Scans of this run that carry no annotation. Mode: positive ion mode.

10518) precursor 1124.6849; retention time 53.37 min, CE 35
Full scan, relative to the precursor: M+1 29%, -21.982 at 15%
1066.604 <100%> 1106.551 <28%> 1065.797 <12%> 995.646 <6%> 1038.530 <5%>
1096.596 <5%>

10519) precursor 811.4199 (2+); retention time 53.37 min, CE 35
736.806 <100%> 680.264 <44%> 737.558 <25%> 1165.511 <19%> 723.157 <17%>
788.313 <16%> 681.017 <15%> 666.202 <13%> 793.669 <10%> 1222.601 <9%>
788.978 <9%> 1164.519 <8%> 1066.477 <6%> 1166.507 <6%> 728.144 <5%>
995.388 <5%> 1221.594 <5%> 794.525 <5%> 1065.473 <4%> 802.078 <4%>

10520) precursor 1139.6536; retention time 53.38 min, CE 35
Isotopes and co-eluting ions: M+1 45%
1081.526 <100%> 1121.508 <38%>

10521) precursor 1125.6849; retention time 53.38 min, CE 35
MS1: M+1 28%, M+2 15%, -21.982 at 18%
1067.561 <100%> 1066.547 <51%> 1107.588 <25%> 1106.559 <12%> 996.586 <7%>
1097.621 <4%> 1039.719 <4%>

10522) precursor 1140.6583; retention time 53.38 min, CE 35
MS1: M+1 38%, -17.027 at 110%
1082.584 <100%> 1081.603 <91%> 1122.586 <40%> 1121.603 <32%>

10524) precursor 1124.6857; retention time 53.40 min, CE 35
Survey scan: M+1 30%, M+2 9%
1066.609 <100%> 1106.569 <29%> 1065.750 <18%> 995.568 <7%> 1096.595 <4%>
1067.684 <4%>

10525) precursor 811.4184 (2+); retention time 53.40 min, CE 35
736.879 <100%> 680.266 <34%> 788.531 <18%> 681.011 <14%> 1165.553 <14%>
723.016 <13%> 1164.649 <8%> 666.554 <7%> 1222.522 <7%> 1166.576 <5%>
1066.425 <5%> 737.819 <4%> 794.202 <4%> 728.450 <4%>

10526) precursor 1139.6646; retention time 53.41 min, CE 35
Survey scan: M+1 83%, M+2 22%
1081.543 <100%> 1121.582 <41%> 1082.679 <4%>

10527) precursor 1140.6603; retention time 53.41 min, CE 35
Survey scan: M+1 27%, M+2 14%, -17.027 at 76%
1081.616 <100%> 1082.568 <89%> 1122.580 <35%> 1121.567 <35%>

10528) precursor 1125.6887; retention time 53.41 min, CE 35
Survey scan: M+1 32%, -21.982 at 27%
1067.598 <100%> 1066.518 <68%> 1107.607 <27%> 1106.627 <14%> 996.566 <7%>
995.571 <6%> 1039.635 <4%>

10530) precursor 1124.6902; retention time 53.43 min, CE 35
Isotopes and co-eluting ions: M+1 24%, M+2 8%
1066.631 <100%> 1065.621 <42%> 1106.631 <26%> 1105.667 <8%> 995.545 <7%>

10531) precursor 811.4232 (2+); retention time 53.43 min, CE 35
736.774 <100%> 680.336 <65%> 737.465 <36%> 788.511 <27%> 1165.544 <20%>
666.247 <15%> 723.006 <15%> 793.661 <11%> 1222.534 <8%> 1164.513 <8%>
1166.453 <7%> 1066.520 <6%> 1065.578 <6%> 728.123 <5%> 802.098 <4%>

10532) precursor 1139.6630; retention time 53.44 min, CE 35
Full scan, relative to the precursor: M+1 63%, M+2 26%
1081.558 <100%> 1121.534 <40%>

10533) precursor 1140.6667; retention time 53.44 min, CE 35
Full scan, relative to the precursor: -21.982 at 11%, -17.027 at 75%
1082.625 <100%> 1081.696 <57%> 1122.564 <42%> 1121.653 <19%>

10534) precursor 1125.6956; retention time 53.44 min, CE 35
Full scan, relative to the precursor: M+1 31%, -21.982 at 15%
1067.581 <100%> 1066.501 <57%> 1107.622 <26%> 1106.603 <13%> 996.584 <6%>
995.578 <4%>

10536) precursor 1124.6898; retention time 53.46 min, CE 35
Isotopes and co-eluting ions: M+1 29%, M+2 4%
1066.615 <100%> 1065.812 <29%> 1106.689 <24%> 1105.994 <8%> 995.614 <7%>
1067.673 <4%> 1096.439 <4%>

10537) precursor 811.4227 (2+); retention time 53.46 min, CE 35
736.810 <100%> 680.243 <49%> 737.476 <35%> 788.537 <25%> 681.003 <20%>
1165.521 <19%> 723.001 <17%> 666.217 <12%> 793.687 <10%> 1164.577 <8%>
1166.540 <8%> 1222.615 <8%> 728.069 <7%> 1066.460 <6%> 995.543 <5%>
667.008 <4%> 1065.432 <4%>

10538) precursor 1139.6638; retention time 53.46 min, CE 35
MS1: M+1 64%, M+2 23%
1081.500 <100%> 1121.576 <39%> 1082.548 <4%> 1010.553 <4%>

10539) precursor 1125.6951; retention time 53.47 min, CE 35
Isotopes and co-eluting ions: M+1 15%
1067.563 <100%> 1066.538 <49%> 1107.684 <22%> 1106.860 <14%> 996.570 <7%>
1097.680 <4%>

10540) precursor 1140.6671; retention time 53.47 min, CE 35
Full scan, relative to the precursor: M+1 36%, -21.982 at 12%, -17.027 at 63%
1082.573 <100%> 1081.562 <60%> 1122.553 <39%> 1121.569 <22%>

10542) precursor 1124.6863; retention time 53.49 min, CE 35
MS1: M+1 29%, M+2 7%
1066.620 <100%> 1065.603 <44%> 1106.626 <26%> 1105.629 <10%> 995.619 <6%>

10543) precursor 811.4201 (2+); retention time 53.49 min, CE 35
736.937 <100%> 680.239 <41%> 788.507 <22%> 681.010 <15%> 1165.547 <14%>
723.094 <14%> 666.224 <11%> 1164.654 <8%> 793.950 <7%> 728.125 <6%>
1222.547 <6%> 1066.545 <6%> 667.037 <5%> 1065.558 <5%> 995.422 <4%>

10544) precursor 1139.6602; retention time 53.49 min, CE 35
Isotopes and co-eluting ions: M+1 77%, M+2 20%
1081.556 <100%> 1121.550 <37%> 1010.586 <4%>

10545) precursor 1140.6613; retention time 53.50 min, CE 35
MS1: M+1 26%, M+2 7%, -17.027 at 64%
1082.596 <100%> 1081.544 <92%> 1122.612 <42%> 1121.610 <32%> 1011.560 <4%>
1010.517 <4%>

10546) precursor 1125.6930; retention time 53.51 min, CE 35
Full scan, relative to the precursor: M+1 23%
1067.626 <100%> 1066.611 <68%> 1107.619 <26%> 1106.637 <16%> 996.637 <7%>
995.652 <5%>

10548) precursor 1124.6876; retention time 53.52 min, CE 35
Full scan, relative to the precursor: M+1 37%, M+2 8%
1066.591 <100%> 1106.552 <26%> 1065.809 <12%> 995.633 <7%>

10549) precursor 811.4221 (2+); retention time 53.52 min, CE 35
736.775 <100%> 680.402 <70%> 737.512 <35%> 1165.500 <20%> 788.328 <16%>
666.538 <15%> 722.817 <12%> 1164.602 <11%> 789.059 <8%> 728.097 <7%>
1166.568 <7%> 1222.579 <7%> 793.853 <6%> 793.237 <6%> 995.567 <5%>
1066.472 <5%> 723.476 <5%> 681.417 <4%> 671.654 <4%> 1065.480 <4%>

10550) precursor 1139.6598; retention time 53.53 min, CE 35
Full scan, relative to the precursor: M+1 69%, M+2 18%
1081.505 <100%> 1121.590 <38%> 1010.431 <4%>

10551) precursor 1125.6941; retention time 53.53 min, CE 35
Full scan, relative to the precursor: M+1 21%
1067.616 <100%> 1066.825 <45%> 1107.664 <27%> 1106.754 <11%> 1066.033 <9%>
996.613 <7%> 1039.572 <5%>

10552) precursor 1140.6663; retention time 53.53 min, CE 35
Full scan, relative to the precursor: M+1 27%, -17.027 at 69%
1082.614 <100%> 1081.599 <73%> 1122.563 <43%> 1121.577 <24%>

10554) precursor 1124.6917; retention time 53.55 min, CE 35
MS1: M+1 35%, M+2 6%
1066.606 <100%> 1106.623 <24%> 1065.653 <15%> 995.664 <7%> 1067.629 <5%>

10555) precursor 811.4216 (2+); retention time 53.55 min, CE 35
736.772 <100%> 680.213 <51%> 737.590 <43%> 1165.514 <19%> 681.039 <18%>
788.351 <13%> 722.784 <13%> 666.323 <10%> 793.751 <9%> 1164.522 <9%>
1066.499 <8%> 1166.458 <8%> 789.092 <7%> 728.037 <7%> 1222.536 <7%>
802.157 <6%> 723.589 <5%> 1065.544 <5%> 1221.552 <4%>

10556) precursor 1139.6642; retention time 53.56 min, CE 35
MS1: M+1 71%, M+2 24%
1081.548 <100%> 1121.607 <39%>

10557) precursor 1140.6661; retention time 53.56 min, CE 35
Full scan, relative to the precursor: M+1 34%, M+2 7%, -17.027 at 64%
1081.575 <100%> 1082.569 <87%> 1122.584 <35%> 1121.645 <34%>

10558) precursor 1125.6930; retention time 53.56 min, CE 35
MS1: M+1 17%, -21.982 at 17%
1066.587 <100%> 1067.597 <92%> 1107.613 <26%> 1106.639 <21%> 995.498 <7%>
996.693 <6%>

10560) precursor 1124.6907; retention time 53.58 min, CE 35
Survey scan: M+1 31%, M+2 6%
1066.489 <100%> 1106.589 <23%> 995.575 <7%>

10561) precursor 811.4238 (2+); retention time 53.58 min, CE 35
736.922 <100%> 680.463 <44%> 788.503 <20%> 1165.493 <18%> 723.015 <16%>
793.684 <11%> 666.215 <11%> 679.836 <8%> 1066.452 <7%> 1166.508 <7%>
1222.521 <7%> 1164.470 <7%> 1221.554 <4%> 1065.469 <4%>

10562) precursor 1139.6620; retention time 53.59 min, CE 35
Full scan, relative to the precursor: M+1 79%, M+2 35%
1081.554 <100%> 1121.634 <41%>

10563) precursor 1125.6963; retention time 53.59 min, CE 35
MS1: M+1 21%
1067.604 <100%> 1066.642 <49%> 1107.565 <27%> 1106.582 <11%> 1065.958 <8%>
996.593 <7%> 995.606 <5%> 1097.655 <4%> 1039.623 <4%>

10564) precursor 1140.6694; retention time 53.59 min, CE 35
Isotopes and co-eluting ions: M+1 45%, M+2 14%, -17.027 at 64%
1082.553 <100%> 1081.565 <44%> 1122.610 <37%> 1121.576 <17%>

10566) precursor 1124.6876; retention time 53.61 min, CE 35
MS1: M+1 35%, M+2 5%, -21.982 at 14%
1066.598 <100%> 1106.610 <27%> 1065.802 <17%> 995.585 <7%> 1038.562 <4%>

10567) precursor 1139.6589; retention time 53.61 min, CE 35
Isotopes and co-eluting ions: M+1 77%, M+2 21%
1081.562 <100%> 1121.576 <40%> 1010.464 <6%> 1082.494 <4%>

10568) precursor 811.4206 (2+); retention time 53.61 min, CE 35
736.815 <100%> 680.465 <54%> 737.555 <27%> 723.020 <21%> 788.593 <20%>
1165.496 <19%> 666.343 <13%> 793.717 <11%> 679.808 <9%> 1222.604 <8%>
728.068 <7%> 1164.580 <7%> 1066.556 <6%> 1166.464 <6%> 1065.484 <6%>
995.409 <5%>

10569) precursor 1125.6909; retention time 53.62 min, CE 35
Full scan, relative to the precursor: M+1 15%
1067.664 <100%> 1066.808 <86%> 1107.626 <32%> 1066.025 <19%> 1106.624 <18%>
996.591 <7%> 995.641 <6%> 1097.708 <4%>

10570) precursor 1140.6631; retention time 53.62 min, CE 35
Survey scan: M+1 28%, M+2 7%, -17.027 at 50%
1082.580 <100%> 1081.603 <71%> 1122.604 <37%> 1121.703 <30%> 1011.509 <4%>

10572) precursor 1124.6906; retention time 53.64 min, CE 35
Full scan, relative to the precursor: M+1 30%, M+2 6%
1066.585 <100%> 1065.569 <26%> 1106.652 <23%> 1105.794 <7%> 995.542 <6%>

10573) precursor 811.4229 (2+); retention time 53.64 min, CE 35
736.937 <100%> 680.249 <38%> 1165.476 <15%> 788.331 <15%> 680.973 <14%>
666.175 <13%> 722.822 <9%> 793.690 <7%> 1066.435 <7%> 1164.425 <6%>
1222.518 <6%> 737.912 <6%> 788.967 <5%> 1166.582 <5%> 666.948 <4%>
723.486 <4%>

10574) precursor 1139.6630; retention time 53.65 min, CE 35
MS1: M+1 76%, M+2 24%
1081.520 <100%> 1121.558 <38%> 1010.505 <4%>

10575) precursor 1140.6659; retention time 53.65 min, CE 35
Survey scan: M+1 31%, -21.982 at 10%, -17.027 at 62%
1082.540 <100%> 1081.522 <81%> 1122.547 <43%> 1121.541 <28%>

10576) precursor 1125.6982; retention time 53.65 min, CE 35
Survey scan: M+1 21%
1067.625 <100%> 1066.787 <49%> 1107.648 <29%> 1106.757 <12%> 1065.966 <8%>
996.623 <7%> 1097.616 <5%> 1039.631 <4%>

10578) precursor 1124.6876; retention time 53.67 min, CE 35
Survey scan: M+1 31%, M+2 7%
1066.486 <100%> 1106.554 <23%> 995.690 <5%>

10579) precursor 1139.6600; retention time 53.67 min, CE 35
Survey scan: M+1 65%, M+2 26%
1081.539 <100%> 1121.556 <37%> 1010.476 <4%>

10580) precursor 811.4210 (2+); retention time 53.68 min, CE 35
736.765 <100%> 680.249 <49%> 737.489 <32%> 788.513 <24%> 680.964 <16%>
722.957 <16%> 1165.508 <15%> 666.111 <12%> 1164.639 <11%> 1222.578 <8%>
793.611 <8%> 728.069 <8%> 1066.491 <7%> 995.561 <6%> 1166.481 <5%>
802.067 <4%>

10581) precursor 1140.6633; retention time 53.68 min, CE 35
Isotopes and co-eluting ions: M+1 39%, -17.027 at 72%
1082.587 <100%> 1081.620 <59%> 1122.609 <38%> 1121.716 <24%>

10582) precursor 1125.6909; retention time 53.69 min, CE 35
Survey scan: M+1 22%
1066.552 <100%> 1067.604 <82%> 1106.575 <23%> 1107.586 <21%> 995.669 <8%>
996.690 <5%>

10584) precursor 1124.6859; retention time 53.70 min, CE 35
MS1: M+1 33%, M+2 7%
1066.586 <100%> 1106.618 <25%> 1065.743 <18%> 995.427 <9%> 1105.919 <5%>
1038.610 <5%> 1096.659 <4%>

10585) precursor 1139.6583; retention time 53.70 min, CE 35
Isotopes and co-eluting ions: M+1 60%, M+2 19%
1081.566 <100%> 1121.600 <38%>

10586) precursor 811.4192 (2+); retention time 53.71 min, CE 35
736.772 <100%> 680.216 <51%> 737.475 <29%> 788.362 <22%> 680.987 <20%>
1165.528 <19%> 666.227 <14%> 722.762 <13%> 1164.522 <11%> 1222.544 <9%>
793.938 <8%> 1166.512 <8%> 789.055 <8%> 728.071 <7%> 1066.521 <6%>
802.137 <5%> 723.667 <5%> 667.036 <5%> 793.314 <4%> 1065.406 <4%>

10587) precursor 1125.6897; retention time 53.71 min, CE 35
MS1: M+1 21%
1067.610 <100%> 1066.686 <81%> 1107.572 <28%> 1106.517 <15%> 1065.831 <8%>
996.658 <7%> 1097.681 <4%>

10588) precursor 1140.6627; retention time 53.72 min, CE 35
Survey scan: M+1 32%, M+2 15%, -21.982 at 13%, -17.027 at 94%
1082.561 <100%> 1122.535 <46%> 1081.672 <17%> 1011.462 <4%>

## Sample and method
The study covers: Solanum lycopersicum, Solanum peruvianum, Solanum pennellii, Solanum galapagense
Instrument: LTQ-FT (Thermo Fisher Scientific)
Sample: cultivar: LA0372; organism: Solanum peruvianum; tissue: fruit
Title: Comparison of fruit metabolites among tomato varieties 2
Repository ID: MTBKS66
